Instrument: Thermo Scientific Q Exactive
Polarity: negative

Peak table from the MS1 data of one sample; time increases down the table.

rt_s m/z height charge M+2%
1055 495.947 2.2e5 - -
1055 573.956 2.0e5 - -
1055 606.998 1.6e5 - -
1055 630.932 1.6e5 - -
1055 524.938 1.6e5 - -
1055 640.946 1.4e5 - -
1055 568.986 1.3e5 - -
1056 120.016 2.9e5 - -
1056 569.934 2.8e5 - -
1056 610.936 2.3e5 - -
1056 614.929 1.9e5 - -
1056 592.947 1.8e5 - -
1056 674.950 1.6e5 - -
1056 682.938 1.5e5 - -
1056 443.996 1.1e5 - -
1056 328.001 1.0e5 - -
1056 213.086 9.8e4 - -
1056 466.954 4.4e5 - -
1056 100.986 4.0e5 - -
1056 548.957 3.5e5 - -
1056 532.925 3.0e5 - -
1056 412.967 2.6e5 - -
1056 580.906 2.4e5 - -
1056 696.932 2.2e5 - -
1056 528.932 2.2e5 - -
1056 600.934 2.0e5 - -
1056 662.909 2.0e5 - -
1056 454.945 1.7e5 - -
1056 744.911 1.7e5 - -
1056 487.931 1.7e5 - -
1056 451.975 1.6e5 - -
1056 361.993 1.2e5 - -
1056 534.988 1.2e5 - -
1056 101.010 1.2e5 - -
1056 362.988 1.1e5 - -
1056 452.985 9.8e4 - -
1056 572.918 8.8e4 - -
1057 384.951 4.1e5 - -
1057 540.912 3.9e5 - -
1057 380.935 1.3e5 - -
1057 590.941 1.1e5 - -
1057 517.452 1.0e5 - -
1057 446.930 8.6e4 - -
1057 143.999 7.7e4 - -
1058 101.981 4.3e5 - -
1058 450.922 2.9e5 - -
1058 232.979 2.7e5 - -
1058 329.980 1.9e5 - -
1058 232.925 1.8e5 - -
1058 245.997 1.6e5 - -
1058 646.877 1.5e5 - -
1058 264.008 1.5e5 - -
1058 173.957 1.4e5 - -
1058 470.925 1.3e5 - -
1058 314.969 1.3e5 - -
1058 496.949 1.1e5 - -
1058 533.977 9.3e4 - -
1058 508.938 8.5e4 - -
1058 155.947 8.4e4 - -
1058 203.033 4.8e4 - -
1058 109.041 4.1e5 - -
1058 436.928 2.8e5 - -
1058 180.932 2.3e5 - -
1058 564.874 1.9e5 - -
1058 518.930 1.8e5 - -
1058 498.902 1.7e5 - -
1058 232.965 1.7e5 - -
1058 136.052 1.4e5 - -
1058 145.051 1.4e5 - -
1058 369.972 1.2e5 - -
1058 492.907 9.1e4 - -
1058 402.916 8.8e4 - -
1058 490.915 8.3e4 - -
1058 466.925 7.0e4 - -
1058 510.944 6.3e4 - -
1058 353.941 5.2e4 - -
1059 302.948 3.8e5 - -
1059 458.910 3.5e5 - -
1059 196.983 2.3e5 - -
1059 298.932 2.2e5 - -
1059 542.891 8.7e4 - -
1059 114.980 8.6e4 - -
1059 264.953 8.4e4 - -
1059 435.944 7.5e4 - -
1059 158.970 7.0e4 - -
1059 212.090 5.7e4 - -
1059 142.975 4.9e4 - -
1059 330.964 1.9e5 - -
1059 388.922 1.5e5 - -
1059 177.983 1.1e5 - -
1059 164.978 1.1e5 - -
1059 344.932 1.1e5 - -
1059 438.907 9.9e4 - -
1059 182.988 9.3e4 - -
1059 320.914 7.0e4 - -
1059 258.047 6.6e4 - -
1059 247.976 6.1e4 - -
1059 283.029 5.7e4 - -
1059 99.926 5.4e4 - -
1059 93.046 5.4e4 - -
1059 114.934 4.9e4 - -
1059 346.937 4.5e4 - -
1060 294.904 4.4e5 - -
1060 220.945 3.8e5 - -
1060 286.916 2.7e5 - -
1060 354.925 2.2e5 - -
1060 99.038 2.1e5 - -
1060 198.966 1.8e5 - -
1060 181.088 1.7e5 - -
1060 248.960 1.7e5 - -
1060 206.950 1.6e5 - -
1060 158.939 1.6e5 - -
1060 96.939 1.5e5 - -
1060 482.871 1.4e5 - -
1060 247.107 1.2e5 - -
1060 179.976 1.1e5 - -
1060 312.914 8.7e4 - -
1060 283.023 8.0e4 - -
1060 506.832 7.5e4 - -
1060 612.797 6.8e4 - -
1060 440.860 5.9e4 - -
1060 322.950 5.9e4 - -
1060 328.901 5.8e4 - -
1060 329.177 5.3e4 - -
1060 144.975 4.0e5 - -
1060 334.896 3.4e5 - -
1060 400.868 2.2e5 - -
1060 416.899 1.6e5 - -
1060 166.994 1.6e5 - -
1060 326.909 1.2e5 - -
1060 244.906 1.2e5 - -
1060 299.006 1.1e5 - -
1060 408.912 9.1e4 - -
1060 440.886 8.2e4 - -
1060 178.963 7.9e4 - -
1060 356.904 7.9e4 - -
1060 178.980 7.3e4 - -
1060 350.870 4.6e4 - -
1060 141.047 4.6e4 - -
1060 588.836 4.4e4 - -
1061 206.975 9.5e4 - -
1061 346.911 9.1e4 - -
1061 80.012 7.8e4 - -
1061 342.895 4.9e4 - -
1061 140.987 4.8e4 - -
1061 286.819 4.7e4 - -
1061 332.943 3.9e4 - -
1062 347.886 8.8e4 - -
1062 389.291 8.8e4 - -
1062 176.044 7.1e4 - -
1062 84.991 5.5e4 - -
1062 141.124 5.0e4 - -
1062 222.943 4.1e4 - -
1062 268.924 4.4e5 - -
1062 205.974 2.1e5 - -
1062 306.919 2.0e5 - -
1062 204.913 1.4e5 - -
1062 202.953 1.1e5 - -
1062 204.877 7.3e4 - -
1062 249.956 4.9e4 - -
1062 177.987 4.6e4 - -
1062 158.995 4.5e4 - -
1062 78.982 3.9e4 - -
1063 240.947 4.4e5 - -
1063 76.970 2.9e5 - -
1063 272.922 1.7e5 - -
1063 310.878 8.4e4 - -
1063 256.996 6.1e4 - -
1063 370.872 5.4e4 - -
1063 378.886 5.3e4 - -
1063 417.322 5.1e4 - -
1063 112.052 2.0e5 - -
1063 201.020 1.8e5 - -
1063 162.893 4.4e4 - -
1063 220.918 4.0e4 - -
1063 338.999 4.0e4 - -
1063 436.844 3.8e4 - -
1064 85.999 2.4e5 - -
1064 224.916 1.9e5 - -
1064 99.046 8.3e4 - -
1064 158.944 7.7e4 - -
1064 254.961 7.4e4 - -
1064 145.087 4.5e4 - -
1064 138.999 4.2e4 - -
1064 229.935 4.0e4 - -
1064 264.908 1.2e5 - -
1064 278.932 8.9e4 - -
1064 330.880 6.5e4 - -
1064 123.902 4.0e4 - -
1065 214.939 8.0e4 - -
1065 122.968 5.1e4 - -
1066 96.960 1.6e5 - -
1066 159.009 6.5e4 - -
1066 198.936 7.4e4 - -
1067 73.029 3.8e5 - -
1067 129.056 2.9e5 - -
1067 180.977 6.2e4 - -
1067 166.957 4.9e4 - -
1067 98.974 1.6e5 - -
1067 91.030 5.2e4 - -
1068 97.000 2.3e5 - -
1068 145.971 4.1e4 - -
1069 134.973 3.1e5 - -
1069 180.952 5.8e4 - -
1069 179.049 5.5e4 - -
1069 145.971 4.2e4 - -
1069 96.960 1.5e5 - -
1069 180.932 6.4e4 - -
1069 141.966 4.9e4 - -
1069 222.915 4.6e4 - -
1069 178.897 4.0e4 - -
1071 94.951 9.0e4 - -
1071 78.937 7.1e4 - -
1071 248.987 6.7e4 - -
1071 155.065 6.0e4 - -
1073 96.939 2.4e5 - -
1073 94.951 1.1e5 - -
1073 78.936 8.3e4 - -
1074 118.952 1.3e5 - -
1074 78.982 8.1e4 - -
1077 97.000 2.6e5 - -
1077 99.038 1.2e5 - -
1077 95.010 1.2e5 - -
1077 136.962 7.0e4 - -
1080 96.939 2.4e5 - -
1080 94.951 1.0e5 - -
1081 145.041 1.5e5 - -
1081 155.065 9.3e4 - -
1082 369.042 4.0e4 - -
1083 121.031 8.1e4 - -
1083 291.055 5.2e4 - -
1084 230.076 2.7e5 1 -
1084 96.977 2.5e5 - -
1084 337.111 6.7e4 - -
1084 154.940 5.5e4 - -
1084 110.072 4.2e4 - -
1084 267.094 1.8e5 - -
1084 333.066 4.6e4 - -
1085 277.089 1.0e5 - -
1085 141.067 4.2e4 - -
1085 181.059 4.1e4 - -
1086 185.091 4.0e5 1 -
1086 229.080 2.4e5 - -
1086 132.086 2.2e5 - -
1086 155.065 1.2e5 - -
1086 235.079 1.1e5 - -
1086 78.936 9.4e4 - -
1086 341.192 8.8e4 - -
1086 375.067 4.9e4 - -
1086 156.078 3.4e5 1 -
1086 178.060 3.1e5 1 -
1086 96.939 2.8e5 - -
1086 173.031 1.6e5 - -
1086 309.105 1.2e5 - -
1086 94.951 1.2e5 - -
1086 243.075 1.2e5 - -
1086 239.040 1.0e5 - -
1086 313.186 1.0e5 - -
1086 217.058 6.3e4 - -
1086 257.087 4.5e4 - -
1087 265.057 4.1e5 - -
1087 141.072 1.8e5 - -
1087 98.974 1.5e5 - -
1087 365.051 9.2e4 - -
1087 347.060 8.8e4 - -
1087 301.051 4.7e4 - -
1087 287.039 3.8e4 - -
1087 293.063 2.2e5 - -
1087 228.105 1.7e5 - -
1087 385.016 4.8e4 - -
1087 143.083 4.3e4 - -
1088 97.000 2.8e5 - -
1088 95.010 1.2e5 - -
1088 99.037 8.0e4 - -
1089 78.981 9.2e4 - -
1089 91.030 6.5e4 - -
1089 131.130 5.4e4 - -
1089 140.964 3.4e5 - -
1090 146.095 1.8e5 - -
1090 93.046 8.6e4 - -
1090 114.056 3.9e4 - -
1090 174.101 1.9e5 - -
1090 155.065 1.1e5 - -
1090 141.036 4.7e4 - -
1091 145.042 2.6e5 - -
1091 241.086 1.2e5 - -
1091 98.975 5.1e4 - -
1092 91.030 9.0e4 - -
1093 145.154 2.5e5 - -
1094 271.081 2.1e5 - -
1094 96.960 1.9e5 - -
1095 173.177 1.4e5 - -
1095 95.010 1.2e5 - -
1095 96.985 7.3e4 - -
1095 319.064 5.4e4 - -
1095 132.080 3.9e4 - -
1095 141.070 3.8e5 - -
1095 97.000 2.5e5 - -
1095 96.939 2.5e5 - -
1095 145.153 2.0e5 - -
1095 367.047 4.0e4 - -
1097 98.974 1.8e5 - -
1097 145.043 1.7e5 - -
1097 78.981 9.3e4 - -
1097 131.035 6.7e4 - -
1097 99.038 4.5e4 - -
1098 186.125 4.1e5 - -
1098 96.960 1.9e5 - -
1098 140.964 3.2e5 - -
1098 94.951 1.2e5 - -
1098 173.032 1.2e5 - -
1098 78.937 9.3e4 - -
1099 155.065 7.0e4 - -
1099 141.071 3.3e5 - -
1099 121.031 7.2e4 - -
1099 187.128 4.3e4 - -
1100 173.033 6.9e4 - -
1100 155.063 5.1e4 - -
1101 97.000 2.9e5 - -
1101 145.153 1.6e5 - -
1101 95.010 1.1e5 - -
1101 173.176 1.0e5 - -
1101 141.070 2.9e5 - -
1101 140.963 2.7e5 - -
1102 97.000 2.6e5 - -
1104 145.042 1.3e5 - -
1106 98.974 1.5e5 - -
1106 94.951 1.2e5 - -
1107 91.030 1.1e5 - -
1107 97.000 2.2e5 - -
1107 141.070 1.9e5 - -
1108 145.154 9.9e4 - -
1108 145.042 9.1e4 - -
1108 99.038 3.9e4 - -
1109 91.030 1.0e5 - -
1109 173.032 4.9e4 - -
1110 96.985 6.2e4 - -
1111 140.963 2.2e5 - -
1112 145.043 6.6e4 - -
1113 278.001 9.9e4 - -
1114 98.974 1.5e5 - -
1115 96.985 6.8e4 - -
1115 96.939 2.8e5 - -
1116 96.960 1.7e5 - -
1117 98.974 1.4e5 - -
1117 91.030 1.1e5 - -
1118 96.961 1.6e5 - -
1118 78.936 9.3e4 - -
1120 96.960 1.9e5 - -
1120 98.974 1.5e5 - -
1121 96.939 2.8e5 - -
1121 140.963 1.9e5 - -
1121 78.936 8.9e4 - -
1121 94.951 1.3e5 - -
1121 91.030 1.3e5 - -
1126 96.960 1.8e5 - -
1126 141.070 1.7e5 - -
1126 98.974 1.6e5 - -
1127 98.974 1.3e5 - -
1130 155.065 4.7e4 - -
1130 96.960 1.9e5 - -
1132 141.071 1.1e5 - -
1133 97.000 2.5e5 - -
1134 91.030 1.6e5 - -
1136 96.960 2.0e5 - -
1137 140.964 1.5e5 - -
1137 94.951 1.3e5 - -
